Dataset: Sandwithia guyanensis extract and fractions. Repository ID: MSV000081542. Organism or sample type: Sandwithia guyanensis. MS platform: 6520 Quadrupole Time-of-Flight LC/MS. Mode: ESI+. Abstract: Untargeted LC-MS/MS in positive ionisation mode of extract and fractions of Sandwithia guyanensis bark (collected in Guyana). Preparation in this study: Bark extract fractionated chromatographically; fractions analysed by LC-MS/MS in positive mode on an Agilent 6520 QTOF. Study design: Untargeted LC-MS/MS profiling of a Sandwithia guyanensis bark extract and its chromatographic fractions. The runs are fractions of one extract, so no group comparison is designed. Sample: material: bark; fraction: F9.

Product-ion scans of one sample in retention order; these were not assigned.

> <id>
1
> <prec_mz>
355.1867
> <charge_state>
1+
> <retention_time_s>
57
ProductMz|RA %
123.1593|100
311.8479|15
355.1897|29

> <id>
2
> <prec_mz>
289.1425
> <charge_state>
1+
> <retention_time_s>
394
ProductMz|RA %
69.0676|16
137.0564|18
168.0910|19
169.0622|12
175.0723|13
183.1143|43
187.0725|50
193.0988|14
201.0879|21
211.1089|65
213.0876|23
228.1120|46
239.1042|16
243.1348|100

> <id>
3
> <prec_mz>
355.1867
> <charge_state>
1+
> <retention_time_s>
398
ProductMz|RA %
66.9910|11
77.0351|5
153.0927|35
189.8584|3
193.0676|24
194.0539|24
319.2207|22
355.1831|100

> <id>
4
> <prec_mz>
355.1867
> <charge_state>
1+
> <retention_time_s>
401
ProductMz|RA %
53.0027|29
133.1010|52
150.9856|7
203.1303|17
204.2329|6
229.1566|12
256.2629|83
302.0903|19
337.1575|13
355.1852|100

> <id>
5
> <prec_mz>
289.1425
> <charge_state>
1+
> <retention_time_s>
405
ProductMz|RA %
69.0674|26
137.0556|21
155.0830|14
168.0892|13
175.0717|28
183.1134|44
187.0721|53
197.0550|16
201.0866|26
211.1084|61
213.0869|16
228.1110|42
239.1044|15
243.1350|100

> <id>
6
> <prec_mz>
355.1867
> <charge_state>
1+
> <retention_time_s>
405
ProductMz|RA %
173.1277|57
173.2078|3
182.8647|6
255.3056|6
355.1840|100

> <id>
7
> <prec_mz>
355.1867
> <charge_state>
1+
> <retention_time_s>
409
ProductMz|RA %
195.1016|26
195.1258|6
249.1103|39
355.1846|100

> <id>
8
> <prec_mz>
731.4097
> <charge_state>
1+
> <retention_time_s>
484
ProductMz|RA %
355.1884|20
399.1792|7
399.2141|100
400.2177|11

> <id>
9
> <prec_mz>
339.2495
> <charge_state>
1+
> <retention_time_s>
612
ProductMz|RA %
119.0855|100
150.1329|38
283.0905|31
339.2518|35

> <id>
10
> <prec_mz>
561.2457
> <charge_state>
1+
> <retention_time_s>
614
ProductMz|RA %
45.0332|5
175.0754|8
189.1239|7
199.0766|21
219.1375|12
229.0859|8
231.1021|100
242.1292|4
243.1372|9
245.1189|18
271.1326|27
273.1131|34
289.1447|47
392.1695|5

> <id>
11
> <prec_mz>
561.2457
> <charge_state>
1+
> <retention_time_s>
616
ProductMz|RA %
171.0801|8
199.0758|39
201.0897|5
203.0695|9
219.1354|7
227.1058|16
231.1022|100
245.1174|25
271.1334|30
273.1119|51
289.1436|62
364.9050|4

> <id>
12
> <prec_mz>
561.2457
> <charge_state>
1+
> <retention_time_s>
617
ProductMz|RA %
137.0598|4
171.0782|8
199.0761|26
203.1070|6
216.0790|6
227.1050|5
229.0869|8
231.0632|5
231.1031|100
243.1376|8
245.1176|15
271.1332|22
273.1127|39
289.1443|56

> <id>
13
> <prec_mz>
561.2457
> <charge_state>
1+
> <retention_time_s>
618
ProductMz|RA %
71.0499|5
195.0793|4
199.0757|27
216.0802|4
227.1077|7
227.1235|6
229.0885|10
231.0658|5
231.1024|100
243.1358|4
245.1169|17
271.1326|29
273.1126|60
289.1439|59

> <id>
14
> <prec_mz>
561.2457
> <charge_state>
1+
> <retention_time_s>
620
ProductMz|RA %
189.0886|5
199.0759|23
203.1075|5
215.0716|5
227.1056|25
229.0862|7
231.0652|7
231.1019|100
243.1377|7
245.1182|16
271.1332|27
273.1131|63
289.1444|70
290.1500|5

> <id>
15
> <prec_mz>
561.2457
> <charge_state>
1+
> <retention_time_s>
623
ProductMz|RA %
199.0750|24
216.0778|7
227.1077|8
229.0862|11
231.0653|4
231.1019|100
243.1383|4
245.1171|15
271.1327|30
273.1122|53
289.1438|57

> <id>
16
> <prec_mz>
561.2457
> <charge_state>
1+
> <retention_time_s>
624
ProductMz|RA %
171.0824|5
199.0769|21
216.0789|4
229.0868|12
231.0663|4
231.1035|100
243.1400|6
245.1189|13
271.1346|22
273.1135|48
289.1451|60

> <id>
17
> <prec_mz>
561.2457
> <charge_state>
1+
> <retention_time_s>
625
ProductMz|RA %
199.0764|18
201.0911|7
216.0775|5
227.1067|7
229.0860|7
231.1020|100
243.1373|9
245.1172|19
271.1327|20
273.1122|48
289.1446|61

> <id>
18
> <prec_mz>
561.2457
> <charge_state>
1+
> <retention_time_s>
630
ProductMz|RA %
83.0440|10
199.0703|9
216.0699|7
227.1033|14
229.0816|7
231.0975|100
232.0987|7
241.1170|7
245.1122|25
267.0960|13
267.1280|6
271.1280|18
273.1076|59
289.1384|41

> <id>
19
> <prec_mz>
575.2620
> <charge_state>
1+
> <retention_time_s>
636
ProductMz|RA %
171.0764|6
187.0727|15
203.1028|6
215.0653|5
216.0753|7
227.1052|14
231.0617|11
231.0983|97
245.1148|14
270.1195|5
273.1092|100
274.1166|26
302.1441|5
303.1552|8

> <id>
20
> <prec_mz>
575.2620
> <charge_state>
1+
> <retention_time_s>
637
ProductMz|RA %
199.0761|13
203.1089|6
215.0688|5
231.1030|76
255.1021|7
259.0948|6
273.1124|100
274.1212|5

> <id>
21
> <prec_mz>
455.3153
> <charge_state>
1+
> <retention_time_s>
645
ProductMz|RA %
95.0848|100
99.0791|61
121.1022|70
147.1167|83
159.1150|73
181.1209|55
197.1343|65
203.1439|81
243.1755|75
245.1939|51
257.2246|69
307.2069|61
354.2529|54
409.3109|61

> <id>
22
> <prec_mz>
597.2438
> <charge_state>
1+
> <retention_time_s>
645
ProductMz|RA %
109.1013|12
123.1151|8
148.0767|7
281.1917|5
289.1903|5
295.1277|7
296.0940|4
324.1335|71
325.1322|4
331.8037|3
349.1425|4
353.0634|4
529.2910|4
597.2454|100

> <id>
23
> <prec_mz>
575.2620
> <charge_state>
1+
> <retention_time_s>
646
ProductMz|RA %
187.0731|6
199.0720|12
213.0887|5
227.1027|8
231.1006|60
245.1155|9
255.0992|6
270.1215|6
273.1108|100
274.1164|9

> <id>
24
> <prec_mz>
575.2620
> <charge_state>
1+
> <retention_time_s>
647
ProductMz|RA %
171.0798|16
187.0751|21
201.0919|9
211.1090|9
217.1193|10
227.1040|14
229.1205|8
231.1009|100
245.1161|19
255.1002|10
259.0972|9
270.1240|40
273.1124|69
274.1156|8

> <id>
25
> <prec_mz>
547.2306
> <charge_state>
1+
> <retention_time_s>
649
ProductMz|RA %
85.0276|11
199.0751|39
227.1069|15
229.0852|19
231.1021|100
232.1047|11
245.1160|15
257.1180|21
259.0967|29
273.1129|48
274.1194|18
275.1290|84
309.1812|7
449.3036|8

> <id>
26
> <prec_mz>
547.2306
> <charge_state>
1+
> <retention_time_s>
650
ProductMz|RA %
199.0758|12
215.0724|7
215.1083|12
217.1213|10
227.1090|10
229.0860|8
231.1020|100
233.1169|8
245.1186|7
257.1164|20
259.0966|9
273.1122|52
274.1191|9
275.1274|52

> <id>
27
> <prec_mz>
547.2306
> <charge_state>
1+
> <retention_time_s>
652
ProductMz|RA %
175.1494|10
197.0963|12
199.0758|31
199.1136|10
215.1048|9
229.1228|14
231.0652|9
231.1019|100
245.1174|15
257.1166|11
259.0978|15
273.1117|25
274.1127|9
275.1284|69

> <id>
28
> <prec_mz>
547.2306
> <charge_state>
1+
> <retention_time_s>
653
ProductMz|RA %
71.0836|11
79.0529|9
83.0470|16
171.0794|13
199.0755|69
227.1058|18
229.0822|9
229.1223|30
231.0662|27
231.1003|92
257.1159|44
273.1111|71
274.1175|26
275.1260|100

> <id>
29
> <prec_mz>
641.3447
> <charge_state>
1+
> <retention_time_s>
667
ProductMz|RA %
121.0994|63
155.0852|71
201.1251|77
211.1456|64
265.1615|43
317.1924|42
327.1637|52
331.1326|59
461.2478|58
490.3237|59
501.2138|49
563.3188|50
581.3142|50
641.3442|100

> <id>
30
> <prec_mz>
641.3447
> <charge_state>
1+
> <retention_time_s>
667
ProductMz|RA %
84.0896|61
137.0958|57
165.0925|69
223.1115|70
231.1357|85
265.1573|63
267.1735|81
272.1333|73
493.3112|59
577.3290|60
581.3195|84
605.3257|84
623.3405|100
641.3483|83

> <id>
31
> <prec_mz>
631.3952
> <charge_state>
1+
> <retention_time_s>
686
ProductMz|RA %
121.1000|43
123.1161|51
165.0891|42
201.1283|36
205.0868|63
229.1236|43
231.1377|100
239.1410|71
241.1209|35
247.1312|49
255.1715|38
297.1836|98
299.2016|49
301.1362|40

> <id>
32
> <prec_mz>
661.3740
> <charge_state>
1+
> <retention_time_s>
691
ProductMz|RA %
69.0697|85
95.0837|53
107.0825|65
121.0650|64
123.1157|52
149.0959|59
189.1262|49
229.1190|65
251.1416|47
257.1530|90
311.1664|52
313.1762|49
570.2526|52
597.3550|100

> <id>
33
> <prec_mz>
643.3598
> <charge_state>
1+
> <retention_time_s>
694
ProductMz|RA %
137.0949|100
143.0813|47
145.0628|55
147.1143|50
185.0928|56
209.1265|43
215.1044|45
227.1385|67
229.1575|60
239.1047|44
255.1702|42
286.1882|42
345.2198|72
489.2984|59

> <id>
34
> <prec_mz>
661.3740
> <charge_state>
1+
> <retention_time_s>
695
ProductMz|RA %
93.0681|96
121.0975|94
123.0763|75
123.1147|83
137.0938|71
185.0944|70
201.1282|64
255.1367|100
267.1730|86
297.1852|61
311.1588|76
625.3464|82
644.3671|76
661.3697|66

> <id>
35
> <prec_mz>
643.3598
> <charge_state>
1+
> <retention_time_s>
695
ProductMz|RA %
95.0851|100
109.1001|57
121.0653|79
189.0916|91
189.1273|79
213.1241|72
215.1083|62
229.1236|60
243.1718|60
253.1593|91
255.1389|77
561.3330|64
579.3484|90
625.3477|63

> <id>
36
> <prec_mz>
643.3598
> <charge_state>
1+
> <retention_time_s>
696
ProductMz|RA %
69.0695|89
121.1011|81
147.0793|70
147.1157|100
161.0951|71
200.1145|56
205.0836|72
229.1586|73
257.1530|60
271.1709|95
297.1847|73
561.3285|56
567.3149|53
643.3579|77

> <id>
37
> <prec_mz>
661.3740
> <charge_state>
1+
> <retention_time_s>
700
ProductMz|RA %
79.0550|49
93.0695|62
95.0855|82
135.1154|100
149.0974|48
159.0776|80
173.0948|90
185.0947|45
189.0898|46
207.1006|84
383.1969|52
414.2110|45
607.3414|59
644.3628|95

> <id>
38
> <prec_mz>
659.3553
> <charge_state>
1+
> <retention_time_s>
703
ProductMz|RA %
95.0854|88
109.0995|75
119.0826|68
149.0946|66
189.1647|69
215.1095|59
237.1282|69
253.1560|85
257.1568|58
311.1642|100
313.1781|69
329.1744|100
393.2018|75
659.3583|80

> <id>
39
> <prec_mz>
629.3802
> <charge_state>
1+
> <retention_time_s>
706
ProductMz|RA %
57.0328|58
69.0706|65
105.0682|72
119.0871|64
135.1179|95
153.0896|69
155.0834|59
157.0990|60
159.1157|69
173.0968|60
199.1132|58
201.1252|77
269.1893|100
593.3644|83

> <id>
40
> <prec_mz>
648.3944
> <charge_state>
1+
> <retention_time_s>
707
ProductMz|RA %
110.1029|72
131.0820|83
137.0588|71
147.1177|70
162.0970|81
163.1113|74
171.1176|64
201.1279|100
267.1745|72
268.1768|75
281.1525|59
296.1721|84
444.2589|80
594.3626|70

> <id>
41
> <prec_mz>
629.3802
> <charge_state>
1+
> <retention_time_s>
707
ProductMz|RA %
95.0881|51
105.0699|71
135.0789|58
145.1004|70
149.0987|92
159.0824|54
161.0965|100
163.1095|55
175.0747|59
201.0923|59
201.1263|62
241.1600|53
297.1837|56
323.1991|70

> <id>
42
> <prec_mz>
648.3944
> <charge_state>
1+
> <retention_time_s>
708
ProductMz|RA %
94.0722|55
95.0855|94
96.0883|47
107.0849|71
119.0853|60
123.1166|70
135.0807|77
149.0954|100
174.0992|47
202.1309|56
239.1428|52
296.1745|52
576.3493|48
594.3639|68

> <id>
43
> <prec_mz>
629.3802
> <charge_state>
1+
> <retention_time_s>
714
ProductMz|RA %
95.0856|63
109.0642|87
117.0685|59
135.0807|50
147.0852|97
175.1128|48
177.1280|45
183.1133|47
203.1407|78
229.1857|53
252.1133|64
297.1837|100
313.1790|55
317.1196|50

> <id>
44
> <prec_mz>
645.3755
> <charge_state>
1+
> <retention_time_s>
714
ProductMz|RA %
69.0718|50
205.0887|33
213.1284|33
229.1247|28
239.1467|30
255.1395|29
257.1562|40
267.1763|31
275.1664|51
279.1761|34
295.1712|42
297.1882|100
313.1823|52
315.1994|58

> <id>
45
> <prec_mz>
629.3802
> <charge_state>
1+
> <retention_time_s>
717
ProductMz|RA %
67.0551|68
107.0840|67
119.0867|70
121.0996|63
137.0965|90
147.0806|71
162.1414|62
199.1138|76
203.1080|80
211.1140|87
229.1203|61
277.1541|70
279.1723|100
295.1664|79

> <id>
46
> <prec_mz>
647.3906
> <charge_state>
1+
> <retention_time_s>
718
ProductMz|RA %
93.0707|61
109.0644|56
135.1189|61
145.1027|54
147.1167|67
149.0960|100
157.1012|51
163.0770|55
230.1264|52
239.1435|50
287.1331|56
297.1855|68
298.1898|53
611.3679|54

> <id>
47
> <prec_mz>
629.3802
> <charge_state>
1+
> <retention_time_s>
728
ProductMz|RA %
74.0498|54
107.0854|82
119.0865|60
123.0443|75
161.0939|100
201.1268|76
222.1018|57
223.1496|75
224.1287|55
267.1762|60
281.1524|53
295.1658|87
313.1786|63
611.3748|66

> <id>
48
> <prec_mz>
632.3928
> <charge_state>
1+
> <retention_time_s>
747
ProductMz|RA %
67.0554|100
69.0712|52
81.0695|63
95.0865|83
107.0872|49
109.1016|54
121.1012|65
125.0964|55
139.1108|68
191.1427|48
223.1476|43
237.1284|58
289.1588|52
511.2836|44

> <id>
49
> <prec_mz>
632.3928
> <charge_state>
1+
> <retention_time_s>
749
ProductMz|RA %
69.0691|83
71.0507|58
93.0708|85
95.0856|65
109.1007|96
121.1015|75
133.0669|69
229.1240|77
269.1898|85
272.2042|54
297.1834|86
298.1904|100
300.2018|73
399.1931|61

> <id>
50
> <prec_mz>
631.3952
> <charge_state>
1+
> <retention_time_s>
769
ProductMz|RA %
69.0705|68
107.0505|64
121.1013|57
157.1019|84
179.1441|69
191.1044|74
199.1102|62
213.1633|66
231.1385|69
242.1618|71
256.1385|61
273.1832|60
289.1602|76
297.1863|100

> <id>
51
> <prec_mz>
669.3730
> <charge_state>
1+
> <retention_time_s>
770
ProductMz|RA %
59.0501|3
187.0702|2
199.1109|2
218.1595|2
269.1919|3
275.1619|3
348.1732|2
353.1747|10
359.2020|3
530.3026|2
605.3229|2
624.3795|2
651.3658|2
669.3746|100

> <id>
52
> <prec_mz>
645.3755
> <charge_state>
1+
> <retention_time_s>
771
ProductMz|RA %
69.0684|31
81.0689|22
91.0528|33
123.1160|28
195.0950|24
213.1270|34
229.1220|51
237.1240|21
269.1862|24
285.1843|38
291.1395|33
297.1842|100
313.1782|89
315.2061|27

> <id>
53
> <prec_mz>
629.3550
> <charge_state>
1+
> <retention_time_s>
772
ProductMz|RA %
67.0534|85
109.0271|68
109.0997|86
137.0949|73
145.0631|59
161.1320|85
165.0910|64
184.0885|56
185.0971|51
225.1259|100
230.1229|49
255.1347|82
285.1819|68
311.1649|49

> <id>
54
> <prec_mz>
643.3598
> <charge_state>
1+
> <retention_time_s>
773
ProductMz|RA %
59.0492|73
93.0697|68
107.0846|64
109.0669|58
109.1014|50
119.0826|58
123.0424|57
135.1174|63
162.1001|77
173.0957|100
215.1433|63
389.2122|63
615.3666|54
625.3500|83

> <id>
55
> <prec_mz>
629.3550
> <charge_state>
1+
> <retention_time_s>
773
ProductMz|RA %
95.0858|100
107.0856|76
109.0647|88
135.0795|51
173.0941|61
175.1118|60
183.0797|58
197.1319|57
209.0958|55
227.1430|69
257.1549|58
285.1884|51
313.1805|58
354.2146|83

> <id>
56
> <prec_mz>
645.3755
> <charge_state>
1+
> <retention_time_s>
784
ProductMz|RA %
69.0681|13
137.0936|13
141.0531|15
196.1207|13
203.1060|19
205.0851|15
213.1271|26
223.1463|18
241.1213|11
255.1720|14
279.1704|23
297.1844|49
313.1785|100
331.1877|15

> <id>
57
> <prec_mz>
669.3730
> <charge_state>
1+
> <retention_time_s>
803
ProductMz|RA %
95.0869|3
164.8929|1
191.1014|4
219.1377|7
256.1389|2
325.1773|4
353.1725|23
371.1832|6
371.8254|3
641.3819|2
651.3665|3
652.3626|3
653.7239|3
669.3771|100

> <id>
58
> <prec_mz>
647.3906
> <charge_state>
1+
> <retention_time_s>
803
ProductMz|RA %
95.0841|20
105.0693|26
125.0572|20
175.0735|22
177.0899|19
189.1276|47
213.0894|23
231.1381|22
257.1533|50
285.1825|46
299.1998|70
313.1790|100
331.1904|52
595.1318|36

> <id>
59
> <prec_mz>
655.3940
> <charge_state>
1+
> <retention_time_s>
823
ProductMz|RA %
83.0483|3
137.0967|3
216.1120|2
351.1945|1
357.2002|1
449.1933|1
525.1830|1
526.1822|1
581.2413|9
582.2435|11
583.2444|2
638.3067|7
639.3144|1
655.3990|100

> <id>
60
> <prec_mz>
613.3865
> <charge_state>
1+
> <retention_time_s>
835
ProductMz|RA %
69.0684|56
135.1160|41
185.1291|37
197.1302|41
213.1253|70
225.1623|96
239.1763|64
247.1309|39
269.1864|36
279.1733|50
281.1876|62
297.1845|100
299.1981|32
315.1949|57

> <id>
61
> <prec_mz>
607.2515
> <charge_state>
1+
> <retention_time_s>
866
ProductMz|RA %
175.1105|4
197.0789|5
302.1682|3
328.1798|3
354.1609|3
388.2021|3
402.1837|11
403.1894|7
445.2072|4
547.2366|62
548.0491|3
548.2368|16
579.2566|7
607.2588|100

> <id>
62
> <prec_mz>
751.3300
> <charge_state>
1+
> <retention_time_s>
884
ProductMz|RA %
159.0642|2
175.1464|1
179.1079|1
461.2279|2
473.2314|1
519.2371|1
533.2549|2
543.2383|1
565.2804|1
575.2653|2
593.2742|3
677.3085|1
691.3119|10
751.3345|100

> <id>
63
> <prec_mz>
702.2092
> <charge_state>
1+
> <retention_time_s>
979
ProductMz|RA %
73.0466|47
147.0656|13
149.0434|12
223.0636|36
266.9983|48
281.0508|49
297.0826|13
341.0175|60
342.0179|13
355.0708|100
356.0678|18
371.1011|23
429.0901|45
564.2305|8

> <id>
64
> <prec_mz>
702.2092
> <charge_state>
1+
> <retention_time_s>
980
ProductMz|RA %
73.0466|37
147.0643|15
149.0425|8
206.2073|6
207.0347|11
223.0627|26
266.9991|7
281.0522|27
297.0796|9
341.0174|80
355.0695|100
371.0999|11
372.1049|6
429.0891|31

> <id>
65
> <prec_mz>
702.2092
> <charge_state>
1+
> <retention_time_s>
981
ProductMz|RA %
73.0460|32
107.0842|10
147.0657|27
221.0857|21
223.0632|24
223.1376|12
266.9983|34
281.0528|66
341.0194|75
342.0182|15
355.0696|100
356.0706|13
371.1013|20
429.0903|44

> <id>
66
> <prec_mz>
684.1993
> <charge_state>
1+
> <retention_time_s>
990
ProductMz|RA %
83.0851|15
147.0655|12
203.1773|11
207.0338|14
221.0836|38
222.0869|6
266.9969|15
281.0522|20
341.0190|100
355.0693|18
356.0738|18
400.9844|25
415.0343|9
429.0905|34

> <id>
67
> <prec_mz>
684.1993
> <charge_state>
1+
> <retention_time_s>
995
ProductMz|RA %
73.0478|50
147.0647|19
207.0312|31
221.0847|28
266.9984|19
281.0515|38
295.1027|6
324.9873|7
341.0197|100
342.0192|4
355.0690|42
400.9841|13
429.0908|52
430.0893|10

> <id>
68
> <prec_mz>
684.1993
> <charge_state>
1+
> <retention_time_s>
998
ProductMz|RA %
73.0464|58
147.0636|20
207.0319|44
221.0840|34
266.9991|6
281.0538|29
295.1025|7
326.9722|4
341.0192|100
355.0700|49
356.0710|5
400.9851|7
429.0905|48
430.0905|5

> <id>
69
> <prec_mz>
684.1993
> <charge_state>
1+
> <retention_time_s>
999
ProductMz|RA %
73.0471|70
93.0685|5
147.0651|22
207.0308|28
221.0832|32
266.9979|26
281.0504|11
324.9818|6
341.0159|100
355.0671|58
400.9818|11
415.0321|5
429.0852|36
475.0000|5

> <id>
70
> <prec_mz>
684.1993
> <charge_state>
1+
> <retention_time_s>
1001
ProductMz|RA %
73.0473|33
147.0645|24
207.0322|25
221.0842|29
221.1380|5
266.9978|10
281.0501|15
341.0189|100
342.0193|6
355.0721|40
400.9852|8
429.0887|44
474.9995|8

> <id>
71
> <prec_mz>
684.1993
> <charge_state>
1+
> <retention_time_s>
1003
ProductMz|RA %
73.0469|51
147.0658|20
207.0317|31
221.0839|49
223.0623|5
266.9981|12
281.0513|20
324.9866|7
341.0187|100
342.0213|5
355.0710|59
400.9837|10
429.0882|46
475.0061|6

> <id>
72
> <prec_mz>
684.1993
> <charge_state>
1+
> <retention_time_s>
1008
ProductMz|RA %
73.0467|84
147.0653|12
207.0323|28
221.0850|26
222.0874|6
266.9983|18
281.0510|26
324.9889|5
326.9662|4
341.0188|100
355.0695|52
400.9850|14
415.0343|6
429.0871|39

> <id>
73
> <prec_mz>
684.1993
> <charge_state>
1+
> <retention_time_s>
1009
ProductMz|RA %
73.0465|40
147.0649|23
207.0332|17
221.0845|27
266.9989|19
281.0527|19
341.0179|100
342.0199|6
355.0705|32
400.9839|10
429.0876|30

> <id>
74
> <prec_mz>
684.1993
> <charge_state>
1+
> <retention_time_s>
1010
ProductMz|RA %
73.0466|49
147.0661|22
207.0314|30
221.0850|34
223.0633|4
266.9985|14
281.0525|15
341.0185|100
355.0706|48
400.9833|11
429.0884|48
430.0903|4
489.0568|8

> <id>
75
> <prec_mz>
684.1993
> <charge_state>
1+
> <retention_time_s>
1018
ProductMz|RA %
73.0473|35
147.0653|21
207.0317|34
221.0833|47
223.0619|6
266.9967|12
267.9980|4
281.0509|22
325.6729|5
341.0182|100
342.0224|6
355.0702|60
400.9852|11
429.0888|33

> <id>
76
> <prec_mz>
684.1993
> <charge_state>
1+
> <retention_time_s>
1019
ProductMz|RA %
73.0467|61
147.0661|40
207.0328|23
221.0845|39
266.9986|17
281.0508|20
341.0179|100
342.0162|5
355.0702|34
400.9887|7
415.0380|4
429.0877|32

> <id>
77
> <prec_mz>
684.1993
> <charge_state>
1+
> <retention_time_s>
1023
ProductMz|RA %
71.0831|4
73.0466|45
137.0957|5
147.0652|28
207.0337|22
221.0862|27
267.0002|22
281.0503|16
295.1007|6
341.0182|100
355.0722|36
400.9870|10
429.0889|42

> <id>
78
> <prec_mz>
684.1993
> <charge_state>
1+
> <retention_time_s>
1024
ProductMz|RA %
45.0164|13
73.0472|64
207.0320|22
221.0853|49
266.9997|20
281.0512|22
295.1038|6
341.0182|100
342.0181|6
355.0707|35
400.9873|5
415.0297|5
429.0889|56
489.0600|7

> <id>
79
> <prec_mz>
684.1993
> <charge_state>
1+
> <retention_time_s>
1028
ProductMz|RA %
73.0468|90
147.0660|27
207.0310|33
208.0269|10
221.0848|60
281.0509|27
341.0176|100
355.0710|72
400.9831|10
415.0357|8
429.0891|62
430.0906|9
475.0027|10
489.0562|9

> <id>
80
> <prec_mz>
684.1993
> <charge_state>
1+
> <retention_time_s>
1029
ProductMz|RA %
73.0476|81
147.0643|20
207.0328|39
221.0842|61
225.0413|18
266.9979|10
281.0490|11
295.1053|7
341.0181|100
342.0187|8
355.0692|47
383.2400|15
400.9842|8
429.0886|69

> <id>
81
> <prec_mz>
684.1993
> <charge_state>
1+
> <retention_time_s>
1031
ProductMz|RA %
45.0154|7
73.0470|37
147.0647|32
207.0330|23
221.0833|62
266.9998|20
281.0511|24
295.1034|5
341.0201|100
342.0210|6
355.0708|49
400.9840|21
429.0887|50
430.0847|7

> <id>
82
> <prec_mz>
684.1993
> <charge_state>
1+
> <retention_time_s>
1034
ProductMz|RA %
73.0463|57
82.0709|5
147.0649|20
149.0462|7
207.0334|12
221.0849|58
266.9967|12
281.0524|19
341.0176|100
355.0718|53
415.0345|9
429.0903|38
475.0028|9
489.0536|7

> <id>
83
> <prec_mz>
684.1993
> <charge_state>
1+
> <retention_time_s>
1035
ProductMz|RA %
73.0472|45
147.0651|47
207.0328|41
221.0846|88
223.0628|9
248.1706|17
266.9963|12
281.0479|20
341.0179|90
342.0156|7
355.0721|100
400.9818|26
429.0901|29
475.0013|9

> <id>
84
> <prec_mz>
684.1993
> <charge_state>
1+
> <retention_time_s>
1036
ProductMz|RA %
73.0458|63
147.0652|10
207.0300|19
221.0832|58
266.9985|19
281.0510|26
281.3138|6
295.1037|11
325.1607|6
341.0178|100
355.0674|34
400.9587|6
415.0355|10
429.0891|54

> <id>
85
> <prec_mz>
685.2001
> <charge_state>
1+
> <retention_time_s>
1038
ProductMz|RA %
45.0157|40
69.0346|34
71.0852|22
73.0469|100
207.0310|100
221.0855|46
222.0821|27
266.9964|38
341.0189|89
342.0197|51
355.0700|64
356.0691|66
429.0865|38
430.0927|59

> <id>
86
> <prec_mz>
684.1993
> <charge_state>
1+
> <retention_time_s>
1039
ProductMz|RA %
73.0473|20
147.0660|28
207.0318|23
221.0838|23
266.9994|16
281.0497|19
341.0177|100
355.0699|38
356.0765|16
400.9848|12
410.3470|15
429.0897|66
489.0553|11
512.3557|10

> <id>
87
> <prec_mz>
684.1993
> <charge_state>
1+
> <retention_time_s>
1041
ProductMz|RA %
73.0470|25
147.0652|10
148.0639|5
207.0298|10
221.0858|32
266.9998|22
281.0518|27
326.9661|5
341.0171|100
342.0159|10
355.0708|35
396.3688|5
400.9836|8
429.0906|21

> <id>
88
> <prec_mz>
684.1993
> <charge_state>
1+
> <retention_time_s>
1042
ProductMz|RA %
73.0470|100
147.0656|23
207.0317|70
221.0823|68
223.0629|17
266.9972|25
281.0508|46
295.0978|10
341.0167|100
342.0112|8
355.0712|19
356.3237|7
429.0860|61
429.8882|5

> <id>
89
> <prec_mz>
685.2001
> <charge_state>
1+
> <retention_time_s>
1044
ProductMz|RA %
45.0160|38
73.0450|20
74.0456|27
148.0635|52
221.0831|20
222.0824|29
295.1049|28
341.0165|100
342.0193|71
355.0717|29
356.0730|40
400.9828|33
429.0868|83
430.0917|25

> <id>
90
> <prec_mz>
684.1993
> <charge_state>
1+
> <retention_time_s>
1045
ProductMz|RA %
64.9610|8
73.0465|45
147.0663|22
207.0316|26
221.0852|12
267.0017|7
281.0488|16
341.0200|100
341.0677|11
355.0708|30
356.0701|16
400.9779|16
429.0906|28
475.0044|8

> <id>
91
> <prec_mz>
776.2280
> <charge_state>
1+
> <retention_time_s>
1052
ProductMz|RA %
73.0465|38
207.0301|13
223.0623|27
267.0022|16
267.9943|8
281.0515|69
341.0180|61
355.0704|100
356.0684|24
371.1012|19
372.0994|9
378.3231|6
429.0877|37
445.1197|7
